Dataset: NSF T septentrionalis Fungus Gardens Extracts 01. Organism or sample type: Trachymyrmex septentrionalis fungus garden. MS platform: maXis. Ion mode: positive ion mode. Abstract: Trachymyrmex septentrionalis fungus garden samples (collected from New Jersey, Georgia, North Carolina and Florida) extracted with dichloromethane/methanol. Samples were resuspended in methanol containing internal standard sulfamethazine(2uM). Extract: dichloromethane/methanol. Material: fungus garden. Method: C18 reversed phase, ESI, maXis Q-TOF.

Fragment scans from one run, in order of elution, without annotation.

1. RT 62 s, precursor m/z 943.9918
291.0570; 11.0
424.4746; 15.4
425.9615; 10.2
476.9360; 8.6
642.5047; 8.3
649.0796; 8.6
669.0366; 12.3
670.0876; 10.1
674.4823; 8.1
685.4458; 7.9
688.9472; 11.8
705.0192; 8.3
726.9210; 7.9
772.4941; 8.1
777.0111; 11.3
902.0012; 12.9
921.9930; 12.4
943.9978; 100.0

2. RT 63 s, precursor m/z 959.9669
399.0216; 13.8
433.2158; 13.8
435.4234; 14.1
448.9528; 13.2
457.0468; 11.5
500.0276; 12.2
580.1413; 11.5
585.9979; 14.7
600.0337; 12.3
662.9278; 15.4
672.9151; 13.2
697.8842; 12.0
725.0552; 11.3
725.6794; 15.6
732.9483; 12.7
822.2996; 11.6
828.4178; 11.6
957.9998; 100.0

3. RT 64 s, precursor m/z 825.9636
185.1141; 6.2
213.0388; 6.8
272.9328; 6.2
379.0292; 6.6
384.9704; 3.9
401.4927; 7.2
462.9841; 4.4
487.5157; 5.8
496.0774; 4.0
514.8759; 4.5
524.8889; 4.3
554.5813; 6.9
561.1206; 5.3
607.0480; 3.9
659.9251; 4.4
822.0170; 12.3
823.0161; 5.0
825.9673; 100.0

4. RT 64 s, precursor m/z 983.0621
409.8739; 8.0
428.6568; 10.3
483.0322; 7.3
533.1476; 6.4
617.9006; 8.2
623.9501; 7.7
657.0966; 10.7
685.9462; 7.6
728.8481; 7.3
738.9871; 8.6
746.0646; 8.7
797.1272; 7.4
797.9119; 7.9
815.9266; 6.4
922.0126; 100.0
922.9945; 8.7
923.0441; 8.3
944.0264; 10.2

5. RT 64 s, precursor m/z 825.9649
194.9523; 5.2
243.0479; 5.1
267.0439; 5.3
310.1658; 5.5
395.0187; 5.1
418.0875; 7.0
441.0231; 5.6
448.9536; 7.0
467.0344; 5.1
477.9199; 5.8
510.4444; 6.3
562.0817; 6.5
611.0566; 5.7
664.7957; 5.4
693.9312; 6.9
822.0193; 12.4
823.0294; 7.0
825.9597; 100.0

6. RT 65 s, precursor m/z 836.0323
164.9881; 9.6
235.9987; 12.0
314.9859; 10.2
327.9463; 9.6
350.1359; 9.1
385.0122; 10.4
427.1840; 8.9
433.0067; 8.1
491.9544; 9.7
506.1655; 9.0
527.0751; 9.0
571.0210; 10.4
636.9122; 10.7
696.0092; 7.5
807.9998; 100.0
808.9964; 10.4
809.9994; 16.9
836.0266; 54.7

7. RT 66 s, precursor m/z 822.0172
317.1203; 11.9
329.9569; 10.3
331.2300; 13.5
373.0938; 9.6
396.0791; 13.7
463.1912; 11.1
470.0827; 11.2
471.0128; 14.6
548.5550; 12.7
569.1344; 10.5
570.8279; 9.6
588.6065; 13.2
606.9388; 12.5
618.9713; 14.1
633.9876; 10.5
693.9423; 14.3
813.0695; 10.7
822.0137; 100.0

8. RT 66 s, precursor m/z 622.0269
245.0413; 9.7
246.0070; 8.3
327.1145; 7.9
351.9591; 6.9
371.9863; 7.7
387.0246; 8.3
415.9718; 9.3
417.9737; 8.4
424.0250; 8.6
428.9733; 7.6
434.8007; 6.9
460.1241; 9.9
472.9008; 7.6
473.1984; 7.0
476.0206; 9.2
477.9894; 9.6
495.1376; 7.2
622.0253; 100.0

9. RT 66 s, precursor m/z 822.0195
271.3031; 13.0
272.7532; 9.6
321.0409; 17.6
369.0795; 25.1
414.0105; 15.3
441.9802; 17.6
443.0041; 18.7
485.0568; 17.4
499.1007; 14.0
542.9732; 10.9
640.9092; 11.7
654.8472; 19.9
655.1341; 19.2
663.0259; 10.4
681.0137; 28.2
727.1223; 15.0
730.1284; 13.0
822.0211; 100.0

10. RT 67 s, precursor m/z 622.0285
175.0705; 8.3
263.0076; 9.7
292.0224; 7.1
301.0181; 6.1
326.8629; 12.0
376.8955; 8.2
397.0305; 8.6
407.0792; 6.7
410.9866; 8.1
414.9842; 8.8
457.9877; 9.3
476.2502; 8.9
477.9976; 8.3
488.7792; 6.3
516.0999; 9.4
540.0073; 15.9
619.2737; 6.1
622.0311; 100.0

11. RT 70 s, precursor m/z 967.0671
433.9742; 13.3
442.9806; 15.9
519.4979; 12.0
526.1232; 16.0
585.4612; 13.0
634.0002; 10.9
663.4401; 13.6
667.7383; 13.5
676.0239; 10.4
678.0899; 11.0
682.9930; 13.7
690.4330; 17.0
700.9039; 10.7
718.0073; 11.6
761.0527; 10.4
922.0133; 100.0
923.0078; 23.3
923.9946; 11.2

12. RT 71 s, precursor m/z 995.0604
418.8974; 7.0
421.9565; 13.4
454.9788; 7.8
541.5031; 10.0
606.5539; 7.3
615.0576; 8.7
713.8303; 10.3
724.4280; 7.5
737.9490; 9.1
738.9106; 9.0
749.0886; 10.9
787.9352; 8.0
793.1874; 7.0
858.2035; 10.2
867.2068; 7.8
922.0079; 100.0
922.1609; 9.5
923.0002; 33.6

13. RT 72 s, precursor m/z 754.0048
264.0100; 12.0
333.9161; 11.2
335.0036; 10.1
381.2226; 12.6
452.1532; 9.5
453.0566; 8.6
504.0385; 9.4
512.0320; 10.1
536.9413; 9.6
558.7618; 9.8
583.8297; 14.7
585.0245; 10.9
586.2131; 10.9
711.9627; 100.0
712.0530; 9.6
712.9930; 14.6
713.9576; 22.9
714.9437; 15.5

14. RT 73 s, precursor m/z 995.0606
273.0570; 10.4
316.1255; 9.8
337.0742; 9.8
511.7605; 12.8
521.9763; 9.2
538.2182; 20.5
589.4849; 18.5
647.0339; 14.2
707.4321; 9.0
729.1546; 12.8
742.2596; 15.8
773.9183; 9.7
790.9761; 9.1
887.0278; 10.4
922.0118; 100.0
923.0119; 24.9
924.0331; 15.5
975.0068; 9.4

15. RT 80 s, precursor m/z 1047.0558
314.0789; 23.3
345.1513; 15.1
421.4846; 15.7
461.9876; 27.7
498.5374; 16.8
562.2072; 18.0
688.0676; 17.6
714.0352; 18.2
723.8951; 15.7
789.1329; 20.3
789.9665; 16.8
834.9900; 14.9
866.0203; 15.1
878.6990; 19.5
881.9544; 17.8
922.0204; 100.0
1005.9456; 43.8
1031.9174; 14.9

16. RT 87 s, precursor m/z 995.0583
517.6108; 12.4
538.0029; 14.4
612.9691; 7.1
635.0956; 7.7
637.9335; 6.7
667.1205; 7.8
707.0051; 11.7
711.8644; 9.4
752.9901; 6.6
779.0334; 11.5
782.7045; 7.6
801.6134; 8.8
808.9178; 9.0
902.0167; 6.5
922.0059; 100.0
923.0078; 35.2
923.2249; 6.4
924.0149; 12.4

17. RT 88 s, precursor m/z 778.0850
185.0435; 20.3
282.1416; 15.7
430.2372; 8.9
441.1418; 15.1
441.7164; 12.6
470.9043; 13.0
494.8232; 8.3
545.7546; 10.5
591.1531; 11.6
612.1202; 9.1
621.9846; 9.6
623.0850; 10.4
641.1743; 11.8
647.2222; 12.6
693.9913; 100.0
695.0188; 11.1
721.9416; 13.5
729.0281; 8.8

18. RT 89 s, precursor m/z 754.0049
231.0627; 8.4
302.0648; 8.6
314.8158; 9.4
355.9090; 11.7
390.0055; 8.8
412.8955; 10.8
431.1062; 9.0
444.9924; 9.9
448.9921; 8.4
458.9819; 7.7
466.0583; 13.8
550.0321; 9.2
579.9488; 8.8
601.9460; 8.6
608.9395; 11.4
614.0452; 8.4
711.9616; 100.0
713.9567; 27.4

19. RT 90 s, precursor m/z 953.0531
219.0599; 17.7
325.1793; 15.8
335.0771; 16.0
389.1972; 26.0
412.3177; 19.2
480.4847; 39.2
489.4835; 17.9
525.0904; 21.9
607.9420; 17.3
620.9958; 23.5
638.9523; 15.6
642.0991; 18.3
680.9946; 18.8
798.6083; 15.8
902.9915; 17.1
922.0038; 100.0
923.0027; 26.0
923.9923; 17.9

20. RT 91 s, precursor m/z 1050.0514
404.1505; 11.9
413.0071; 15.8
483.9540; 15.3
558.9517; 14.7
577.5239; 18.1
686.4017; 12.5
796.8583; 10.9
856.8720; 10.6
866.0200; 11.6
922.0064; 100.0
923.0014; 26.2
944.8562; 15.3
1005.9604; 57.5
1006.9594; 19.5
1023.9518; 17.4
1030.2445; 11.1
1047.9457; 11.2
1048.0184; 15.8

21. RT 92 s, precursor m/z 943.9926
237.0952; 11.1
309.1686; 7.9
395.4846; 9.4
454.9685; 7.2
480.5084; 11.5
508.9959; 7.7
551.9555; 8.5
565.8636; 10.0
635.4751; 9.7
666.3561; 7.2
667.5153; 8.6
689.0362; 8.2
691.9958; 8.7
709.4545; 7.0
902.0339; 6.9
903.0311; 7.3
940.1864; 8.4
943.9975; 100.0

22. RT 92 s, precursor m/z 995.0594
309.1368; 9.5
354.1480; 8.9
377.1021; 13.9
409.4185; 7.6
551.2509; 7.7
554.0129; 7.5
625.0059; 7.7
663.7185; 15.5
667.2420; 8.0
670.2524; 10.0
670.3951; 10.8
694.8914; 9.4
713.4086; 8.1
718.8970; 11.1
744.8844; 7.5
811.3566; 8.0
922.0054; 100.0
923.0133; 28.1

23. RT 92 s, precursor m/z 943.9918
242.0798; 5.5
255.0037; 5.7
386.9769; 7.0
411.1340; 4.7
451.9933; 6.7
498.9945; 8.6
514.1631; 4.8
533.0840; 6.5
619.1080; 5.1
661.0237; 4.7
675.9853; 4.9
739.7548; 4.7
782.2459; 5.0
783.3818; 7.0
789.9933; 5.5
873.0792; 5.5
901.9854; 5.8
943.9876; 100.0

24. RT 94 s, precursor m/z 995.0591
283.0249; 12.9
395.4867; 6.8
428.9543; 8.3
461.9454; 7.7
524.1144; 9.2
531.4975; 7.0
533.1755; 8.5
600.6464; 8.4
613.5961; 13.0
647.2997; 7.8
673.0431; 7.7
679.9944; 8.8
722.9771; 7.1
848.7682; 6.5
899.9039; 7.6
922.0098; 100.0
923.0035; 42.2
923.0698; 8.2

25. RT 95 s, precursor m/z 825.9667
266.9735; 5.2
271.9089; 4.7
328.9079; 3.1
433.2715; 2.9
459.9680; 3.1
481.0962; 3.1
499.4725; 3.7
564.1116; 3.0
571.8323; 4.5
589.0334; 3.2
610.1077; 3.1
634.0180; 3.0
639.0771; 3.8
674.9982; 3.5
698.4243; 3.8
822.0231; 6.3
823.0272; 6.9
825.9627; 100.0

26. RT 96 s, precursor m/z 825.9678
210.0387; 3.4
241.1733; 2.3
263.0170; 2.5
379.0873; 3.4
383.0944; 2.6
441.0470; 3.2
492.0247; 2.2
533.0725; 2.9
535.9290; 3.4
547.9821; 2.7
562.0941; 2.6
564.9323; 2.9
567.9158; 2.7
605.0504; 4.9
822.0175; 9.1
823.0128; 4.1
824.0131; 3.4
825.9655; 100.0

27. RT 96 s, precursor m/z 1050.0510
283.0798; 14.1
297.1279; 13.1
334.0552; 17.2
386.8490; 13.3
452.0298; 18.0
511.4799; 18.0
542.8869; 16.8
738.0306; 14.9
807.5209; 16.8
915.0565; 18.0
922.0039; 100.0
922.0760; 13.3
944.1347; 14.9
1005.9706; 26.3
1006.9484; 15.5
1028.9355; 15.9
1029.9075; 20.5
1045.5970; 19.2

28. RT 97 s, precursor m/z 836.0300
297.0571; 14.9
301.0987; 11.8
342.9635; 14.1
452.9703; 15.9
498.5226; 14.0
510.9672; 14.0
524.9236; 12.6
542.9832; 11.8
544.9537; 11.2
565.0704; 12.5
581.7599; 12.2
617.3683; 11.0
620.1478; 11.8
662.8824; 13.1
696.8542; 13.6
807.9973; 62.1
809.0154; 35.0
836.0382; 100.0

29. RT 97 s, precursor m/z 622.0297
325.0508; 6.1
332.0685; 4.8
344.9756; 5.7
351.9585; 10.9
369.1089; 5.8
393.9716; 5.6
402.0180; 7.0
415.9596; 9.3
443.0111; 7.2
457.9828; 6.6
461.1723; 7.9
467.0934; 6.1
469.8704; 6.5
477.9966; 5.1
494.2963; 6.8
521.0017; 6.4
540.0110; 16.5
622.0297; 100.0

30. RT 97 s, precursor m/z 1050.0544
257.0963; 15.9
504.5869; 12.8
623.9628; 12.6
705.8734; 17.7
738.8439; 15.6
741.4165; 24.8
757.0395; 12.2
766.0613; 15.4
778.9382; 16.9
785.9557; 13.2
807.9991; 19.1
823.5202; 12.0
845.9448; 24.8
922.0122; 100.0
923.0084; 25.4
984.9415; 13.6
1005.9802; 46.7
1029.9197; 15.2

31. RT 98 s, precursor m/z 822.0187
246.9892; 10.5
278.0735; 9.5
347.0467; 11.9
352.0892; 10.9
384.8981; 8.1
415.9013; 10.2
435.0665; 11.3
469.9255; 9.4
475.1214; 9.4
488.8986; 9.9
568.9023; 9.1
578.4999; 10.9
585.0017; 10.9
597.9981; 9.8
630.8451; 8.8
635.4423; 15.9
648.9107; 13.6
822.0273; 100.0

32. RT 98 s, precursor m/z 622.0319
215.0140; 8.9
230.0843; 8.9
287.9431; 8.3
288.0319; 9.4
333.9479; 13.1
338.9578; 12.3
380.8540; 13.2
386.9640; 15.8
393.1140; 11.2
400.0196; 12.3
430.0408; 12.9
437.9714; 17.9
444.9756; 11.5
479.1043; 9.3
508.9819; 11.5
510.0098; 8.3
540.0048; 31.4
622.0247; 100.0

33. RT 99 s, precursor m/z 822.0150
327.1529; 11.6
332.9156; 9.9
452.0756; 15.1
464.9217; 14.3
527.0529; 15.5
537.0234; 11.1
549.9470; 8.9
555.0267; 12.6
563.1545; 10.8
582.9420; 7.2
597.8452; 8.4
688.7190; 10.6
693.9788; 11.1
694.8979; 10.1
721.2020; 8.3
741.2299; 8.3
788.8068; 11.6
822.0132; 100.0

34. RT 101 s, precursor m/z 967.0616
281.1940; 24.3
328.0333; 16.6
397.0810; 13.5
432.2048; 15.5
444.8868; 14.1
446.9985; 19.2
454.9628; 13.3
561.9741; 13.1
618.8361; 18.8
626.9954; 13.1
676.5006; 13.5
724.5014; 13.1
724.7980; 13.3
731.4658; 12.7
838.8905; 12.7
846.9703; 14.1
922.0136; 100.0
923.0139; 40.9

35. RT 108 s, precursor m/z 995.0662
400.9058; 8.7
470.9252; 13.7
473.4167; 7.8
493.0673; 8.1
498.9861; 12.5
538.4879; 10.1
601.0097; 14.3
617.0678; 7.0
655.0034; 6.9
702.1116; 11.0
712.4727; 11.8
714.8838; 8.7
726.9730; 6.9
751.9955; 8.2
766.1219; 8.1
790.0098; 14.2
922.0068; 100.0
923.0072; 22.0

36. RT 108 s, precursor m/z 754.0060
302.0842; 11.2
308.9285; 11.1
319.0747; 12.8
321.0537; 10.1
346.9900; 10.3
353.2591; 16.7
429.8727; 11.4
457.1362; 14.6
457.9531; 11.7
458.9806; 10.9
543.9514; 11.7
562.8624; 10.1
570.1453; 17.7
613.0905; 16.9
617.8445; 10.9
711.9572; 100.0
713.9639; 25.9
714.0143; 12.8

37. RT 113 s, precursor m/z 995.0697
381.0874; 7.2
433.4816; 11.3
492.4963; 12.2
498.5035; 7.9
549.1213; 6.6
597.0162; 6.0
648.0369; 8.3
654.8958; 10.8
655.9192; 6.3
745.0042; 6.4
788.9565; 7.6
833.9351; 6.4
902.0000; 6.5
922.0044; 100.0
923.0230; 26.4
924.0281; 9.5
952.1045; 7.4
980.0075; 8.2

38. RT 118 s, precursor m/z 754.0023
223.9978; 18.4
237.9595; 16.1
251.9783; 11.7
288.0002; 15.2
336.9969; 16.4
463.9781; 13.2
471.0273; 13.0
472.9745; 17.9
495.8862; 17.1
517.0367; 11.2
526.0425; 9.7
579.9401; 16.1
635.0497; 9.7
706.7669; 12.7
710.9216; 10.5
711.9647; 100.0
712.9457; 24.6
713.9572; 30.1

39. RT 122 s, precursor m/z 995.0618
324.0967; 16.8
435.0250; 9.1
475.1071; 10.4
594.0789; 7.6
639.8428; 6.7
641.2298; 10.2
644.7195; 8.4
647.8658; 13.9
655.4241; 10.2
666.8769; 15.9
794.7545; 8.2
817.1129; 6.9
846.1767; 8.8
851.0076; 8.5
914.8802; 7.8
922.0129; 100.0
923.0100; 50.0
924.0116; 13.0

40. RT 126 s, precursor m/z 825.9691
237.1192; 4.3
310.0872; 5.0
315.0117; 3.7
386.9963; 5.9
391.0094; 3.8
478.9610; 4.6
480.0905; 4.1
481.1104; 4.8
534.9855; 7.4
548.0498; 5.4
610.9916; 5.8
612.0787; 3.6
678.0861; 3.8
683.9293; 4.4
740.5967; 4.3
777.0227; 3.5
822.0149; 8.5
825.9627; 100.0

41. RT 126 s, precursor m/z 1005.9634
256.0517; 12.3
321.1091; 8.3
363.0050; 8.5
363.1760; 11.4
366.7036; 8.3
454.9636; 9.9
514.5530; 11.3
555.5297; 11.8
735.0365; 10.4
805.0129; 9.7
813.6188; 9.7
863.9451; 9.4
874.0058; 10.2
884.1063; 9.4
922.0062; 13.1
943.9918; 45.3
944.9916; 8.7
1005.9529; 100.0

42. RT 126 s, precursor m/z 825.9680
249.0275; 6.2
315.9680; 7.5
333.0725; 5.0
440.9503; 5.0
474.0412; 4.8
521.8932; 4.9
535.1097; 5.9
573.8591; 4.6
577.1217; 5.2
588.4317; 5.8
600.4857; 4.5
602.2332; 5.4
615.9932; 4.6
673.5800; 6.1
693.9402; 5.3
822.0635; 4.9
823.0269; 7.5
825.9711; 100.0

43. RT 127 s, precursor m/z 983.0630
276.0168; 8.4
442.0626; 7.0
488.9744; 6.4
503.1260; 6.1
553.9152; 10.8
553.9815; 10.2
571.0928; 6.4
636.0375; 6.1
642.9963; 8.2
643.3227; 6.4
787.9653; 8.6
808.0326; 6.4
824.0107; 7.2
831.8160; 8.6
922.0058; 100.0
923.0126; 27.7
923.0918; 8.9
944.0051; 7.7

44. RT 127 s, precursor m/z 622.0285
285.9577; 6.2
289.0564; 7.8
316.9439; 6.2
317.3477; 8.5
336.9265; 7.4
337.0872; 7.4
367.1375; 9.1
372.9698; 7.0
382.9717; 8.9
418.9301; 7.3
458.0132; 9.7
462.9241; 10.1
468.0605; 6.2
479.0424; 6.8
539.9962; 10.2
548.0098; 8.9
558.0118; 22.3
622.0303; 100.0

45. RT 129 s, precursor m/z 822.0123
307.0759; 16.9
455.9925; 14.7
465.1315; 13.5
465.9671; 14.7
530.8845; 15.3
537.2163; 13.1
543.1474; 12.9
581.9465; 11.9
582.9771; 17.1
585.0494; 27.0
606.9967; 11.9
611.1253; 11.7
641.9935; 24.2
642.1016; 12.9
674.9920; 13.7
711.0837; 15.5
753.9989; 13.5
822.0209; 100.0

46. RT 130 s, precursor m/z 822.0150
281.0086; 9.5
340.1367; 12.6
371.1602; 10.3
391.0041; 8.9
394.0285; 9.9
423.9969; 11.0
436.4118; 15.5
438.1203; 8.8
601.0685; 10.9
630.1385; 9.3
631.9226; 11.0
634.0386; 14.0
636.5607; 8.5
675.9331; 9.0
719.1784; 8.9
737.0958; 9.5
817.1949; 8.5
822.0142; 100.0

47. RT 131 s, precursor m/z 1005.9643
388.0872; 11.4
423.9519; 8.8
429.0396; 9.3
473.5310; 10.0
534.5594; 11.0
557.9464; 8.3
575.1174; 10.2
652.4929; 9.3
667.4931; 8.4
790.0425; 10.8
843.4360; 8.4
854.5532; 8.2
922.0121; 12.2
943.9984; 58.5
944.9698; 9.3
945.0471; 9.5
972.0088; 9.4
1005.9595; 100.0

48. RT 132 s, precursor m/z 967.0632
239.1213; 15.4
258.0626; 13.3
273.1441; 17.0
290.9886; 11.5
418.0170; 14.0
508.1743; 17.0
543.1058; 14.7
601.1082; 14.1
610.0028; 10.8
643.0045; 13.8
650.4960; 12.0
654.9023; 13.3
790.0212; 11.7
792.3788; 11.8
792.9932; 14.5
807.9865; 12.9
875.0996; 12.0
922.0114; 100.0

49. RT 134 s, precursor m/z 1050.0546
335.9511; 14.3
386.0793; 11.4
434.4492; 21.8
514.8893; 15.1
601.1868; 13.1
645.0006; 11.4
702.8171; 18.0
714.0648; 11.1
740.0419; 11.9
782.8156; 15.6
805.1267; 13.4
825.8413; 12.6
906.0577; 11.1
922.0190; 100.0
960.3219; 10.9
975.8668; 10.5
1005.9628; 12.4
1011.8748; 14.6

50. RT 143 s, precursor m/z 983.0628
273.0590; 13.0
301.0732; 9.3
398.0375; 9.3
401.1191; 11.0
436.9696; 10.3
520.0733; 9.5
534.9353; 9.3
538.0966; 17.8
591.4896; 19.0
613.0939; 9.1
744.1566; 16.6
763.1108; 10.5
776.6449; 11.7
783.1096; 9.1
808.9867; 9.5
922.0139; 100.0
922.1167; 9.2
923.0049; 28.9

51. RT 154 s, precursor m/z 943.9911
209.0848; 12.8
329.1159; 12.5
349.1056; 14.1
424.4823; 18.1
442.4879; 15.1
451.5082; 15.5
462.1251; 15.9
477.0816; 16.2
480.5107; 20.4
606.0491; 14.4
606.5370; 15.9
623.0963; 14.9
672.2158; 14.1
674.6309; 14.1
681.0933; 13.3
695.8803; 14.6
729.9302; 13.3
943.9917; 100.0

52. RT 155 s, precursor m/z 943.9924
325.1172; 13.9
325.9963; 12.2
370.0181; 19.2
433.4821; 12.9
444.4876; 14.4
451.4885; 17.4
497.0319; 12.6
503.0490; 12.6
563.3356; 14.9
569.0220; 11.7
597.0214; 12.4
621.0977; 16.4
639.1042; 13.7
666.0350; 12.9
720.9420; 13.4
757.1008; 17.8
902.0186; 14.2
943.9869; 100.0

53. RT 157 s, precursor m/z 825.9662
293.0050; 7.1
303.0330; 8.4
315.1280; 9.1
400.0194; 8.9
433.0136; 9.5
463.4644; 11.1
465.0836; 12.6
471.9959; 8.1
488.0460; 7.5
492.9237; 7.9
511.0117; 8.8
577.9641; 7.2
579.4997; 11.1
607.1727; 7.1
641.1689; 9.5
668.2307; 7.6
822.0422; 14.9
825.9630; 100.0

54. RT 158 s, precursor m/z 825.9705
198.0005; 7.9
276.0942; 7.3
431.0134; 6.3
451.0633; 6.9
455.0408; 7.0
465.0450; 6.9
480.0921; 7.1
496.0101; 7.2
512.9645; 7.4
526.5134; 7.2
539.1050; 9.5
549.2103; 8.0
596.0837; 6.3
616.5024; 8.8
630.1631; 7.4
767.4548; 6.7
822.0254; 13.8
825.9627; 100.0

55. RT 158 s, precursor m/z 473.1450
235.0244; 10.2
244.0732; 12.1
268.9821; 10.2
277.0197; 12.8
283.0888; 12.5
283.2596; 10.4
301.0735; 100.0
302.0748; 13.0
313.1271; 10.2
319.0726; 10.0
320.9682; 12.5
354.9294; 10.1
356.9355; 11.8
360.0977; 14.7
367.1463; 11.6
380.1910; 14.4
392.1173; 11.4
406.0509; 12.1

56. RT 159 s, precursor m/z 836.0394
237.0365; 33.2
333.1669; 46.1
340.0007; 35.0
385.0262; 41.0
403.0113; 33.6
420.0187; 40.6
487.1196; 36.4
493.5327; 37.3
502.5786; 44.2
535.0745; 34.1
542.5298; 36.4
628.1184; 38.2
635.1113; 34.6
656.0168; 35.9
659.0637; 41.9
675.9706; 36.4
807.9908; 100.0
809.0103; 67.3

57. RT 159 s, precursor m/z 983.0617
285.1471; 16.5
342.1023; 22.2
388.4449; 19.7
409.1400; 14.5
409.1813; 17.7
485.0345; 14.3
485.1184; 15.5
607.5920; 12.7
617.5179; 13.3
642.0359; 16.5
689.0057; 14.8
729.0276; 16.3
740.5565; 13.8
748.0081; 13.2
760.0325; 13.5
820.5394; 16.5
922.0084; 100.0
923.0018; 28.0

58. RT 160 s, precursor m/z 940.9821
427.0190; 27.1
461.0943; 30.0
480.4882; 32.5
489.4921; 31.8
504.1421; 27.5
507.5015; 33.6
515.0800; 28.9
563.1162; 27.1
613.0340; 27.5
618.5762; 42.5
655.1350; 30.0
669.3460; 41.1
721.1344; 28.6
750.1232; 28.9
758.1257; 30.3
804.5397; 29.6
854.5473; 27.5
940.9709; 100.0

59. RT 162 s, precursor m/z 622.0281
229.0739; 16.4
238.0691; 13.1
279.0827; 15.2
311.0714; 11.4
316.0437; 16.6
331.0964; 11.5
336.0680; 11.2
349.1292; 17.1
353.1097; 13.8
394.0450; 11.8
414.1519; 14.1
416.0462; 11.5
477.9785; 17.7
540.0085; 31.2
558.0135; 15.4
585.3654; 22.6
602.0153; 16.4
622.0280; 100.0

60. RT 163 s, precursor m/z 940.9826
401.1241; 24.6
480.7651; 28.8
480.9864; 26.7
507.5137; 40.4
564.0793; 29.1
581.1127; 22.0
595.0425; 23.4
597.0392; 28.8
668.0463; 22.9
707.0753; 26.7
708.1647; 32.6
742.8400; 22.3
768.4044; 24.9
802.5357; 24.3
816.1851; 27.6
817.6509; 21.1
887.5862; 24.6
940.9859; 100.0

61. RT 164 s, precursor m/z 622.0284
205.0176; 10.0
239.1295; 10.7
248.0492; 12.8
278.0963; 12.9
299.0557; 16.6
327.1161; 9.7
336.1109; 14.2
338.0431; 9.8
413.1123; 10.0
414.9579; 11.2
435.0768; 9.8
445.1819; 10.1
479.4421; 15.2
488.1430; 11.8
539.9883; 10.3
540.0228; 19.6
546.1906; 14.5
622.0353; 100.0

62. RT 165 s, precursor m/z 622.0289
234.1492; 12.1
325.0884; 11.7
331.9487; 14.0
386.1296; 14.7
392.0953; 20.1
407.0135; 11.7
439.1474; 17.0
441.0718; 13.4
443.0507; 11.4
456.9917; 12.1
477.9958; 15.6
496.0139; 13.7
514.2762; 16.8
530.1159; 11.8
539.9992; 26.1
559.0189; 12.5
563.1426; 14.2
622.0306; 100.0

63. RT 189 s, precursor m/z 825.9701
208.9756; 12.1
319.0922; 10.9
361.1285; 12.9
424.1267; 11.5
425.0362; 13.3
456.1441; 14.5
475.1216; 11.5
520.0108; 11.0
523.6390; 13.8
530.0878; 13.2
533.3340; 15.8
609.4206; 14.3
703.0290; 13.7
748.7584; 12.0
761.1540; 11.9
780.2191; 11.4
822.0248; 15.1
825.9611; 100.0

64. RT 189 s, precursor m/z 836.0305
330.0593; 21.3
424.0518; 19.6
426.1224; 23.4
453.3043; 21.1
487.1733; 18.2
552.1010; 22.5
593.0260; 18.6
635.1632; 18.0
675.2339; 17.4
675.9797; 21.9
698.1636; 18.8
724.2652; 20.7
730.0285; 18.0
759.6613; 22.9
807.9988; 100.0
808.0461; 39.7
808.9968; 29.3
836.0223; 77.9

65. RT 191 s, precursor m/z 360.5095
205.0810; 11.7
224.0990; 7.9
230.0964; 10.5
244.0606; 9.7
251.0992; 9.8
259.1346; 11.3
299.1115; 8.0
303.0140; 100.0
313.0361; 11.2
313.1832; 7.1
315.1036; 7.5
317.0011; 7.3
323.1079; 13.2
329.0873; 6.5
331.2112; 14.3
340.9642; 13.1
341.9684; 12.7
343.1634; 9.0

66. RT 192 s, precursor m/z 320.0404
202.9574; 7.8
215.0313; 6.2
221.0365; 8.9
233.0352; 7.2
239.9065; 7.6
241.0063; 5.7
245.0518; 6.0
251.0863; 7.8
257.0127; 14.5
263.1248; 5.9
275.0157; 5.9
276.0257; 11.3
284.9989; 29.6
300.9998; 8.5
303.0122; 100.0
303.0719; 6.7
304.0201; 10.9
305.0242; 5.9

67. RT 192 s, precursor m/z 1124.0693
203.0675; 33.0
297.0601; 9.5
303.0303; 9.3
304.0145; 8.0
317.0046; 9.9
327.1903; 10.0
406.0926; 9.2
496.0899; 10.1
507.1453; 10.4
520.0959; 8.0
520.9875; 9.1
539.0525; 17.6
557.0536; 8.5
661.1182; 12.8
671.9582; 10.0
789.6736; 11.3
943.9863; 100.0
944.9772; 19.0

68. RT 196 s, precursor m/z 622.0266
261.1739; 15.5
263.0241; 16.4
303.1167; 19.8
329.0653; 18.7
334.0718; 19.5
349.9670; 15.7
351.1179; 16.1
356.9662; 21.0
359.0465; 22.3
359.1051; 17.2
415.9677; 18.9
421.4004; 17.6
430.1105; 16.1
475.0963; 20.4
493.0708; 17.6
539.9958; 21.5
565.9539; 15.1
622.0339; 100.0

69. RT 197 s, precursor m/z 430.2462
216.1234; 100.0
224.0163; 14.0
241.0116; 13.7
252.0451; 16.3
256.0438; 13.1
260.0843; 14.2
268.9551; 17.9
269.1139; 13.2
276.1211; 15.8
289.0361; 15.5
298.2077; 15.0
333.0587; 14.2
360.1539; 13.1
396.1218; 14.5
397.1514; 13.2
398.1886; 15.6
399.1702; 13.1
420.0554; 13.4

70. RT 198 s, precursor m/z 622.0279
205.0827; 14.7
213.1178; 15.7
237.1603; 14.1
267.1229; 24.8
290.9349; 13.3
315.0885; 16.0
319.0879; 20.4
322.1022; 14.7
339.1238; 14.7
378.1869; 16.0
381.1381; 12.9
398.1984; 13.9
418.0818; 16.0
430.1266; 16.8
443.1659; 14.2
497.1789; 16.2
513.1433; 15.2
622.0257; 100.0

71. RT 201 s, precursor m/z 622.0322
221.0937; 42.0
253.0529; 34.9
325.1540; 39.6
374.2103; 43.4
386.0921; 39.2
450.0251; 35.9
464.0862; 43.4
522.8979; 42.0
531.1855; 36.3
537.2094; 40.6
539.9950; 100.0
547.1595; 42.0
574.1912; 38.7
585.2799; 37.7
587.2589; 42.5
602.2262; 48.6
607.7091; 37.3
619.2914; 55.2

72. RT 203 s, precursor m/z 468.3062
179.0371; 6.8
187.9716; 5.8
208.1030; 8.0
213.0562; 6.8
219.0218; 8.4
219.0892; 6.7
225.1544; 6.5
305.0420; 6.6
335.0878; 6.0
338.1073; 10.8
343.1448; 6.3
356.1202; 5.6
360.8815; 5.5
394.1928; 6.7
456.9718; 7.9
465.2172; 7.5
466.3049; 5.9
468.3085; 100.0

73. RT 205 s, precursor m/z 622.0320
317.0966; 13.1
335.0961; 13.5
348.0825; 16.3
383.1248; 14.1
389.1152; 13.5
398.0449; 12.0
423.0533; 14.3
423.1062; 13.3
435.0450; 17.4
439.0428; 11.8
449.5226; 16.6
452.1893; 13.5
466.0857; 18.9
504.0899; 12.6
518.2443; 17.1
540.0621; 14.6
620.3204; 17.6
622.0299; 100.0

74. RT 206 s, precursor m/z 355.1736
190.0466; 53.8
203.0673; 55.8
212.0225; 68.3
227.9562; 55.8
239.1363; 100.0
245.0033; 51.9
248.1266; 50.9
251.1264; 59.6
257.0652; 67.3
260.0883; 77.9
283.0969; 65.4
298.0711; 69.2
298.1136; 75.9
307.0923; 96.1
307.2031; 79.8
316.9931; 84.6
317.0598; 61.5
353.1900; 63.4
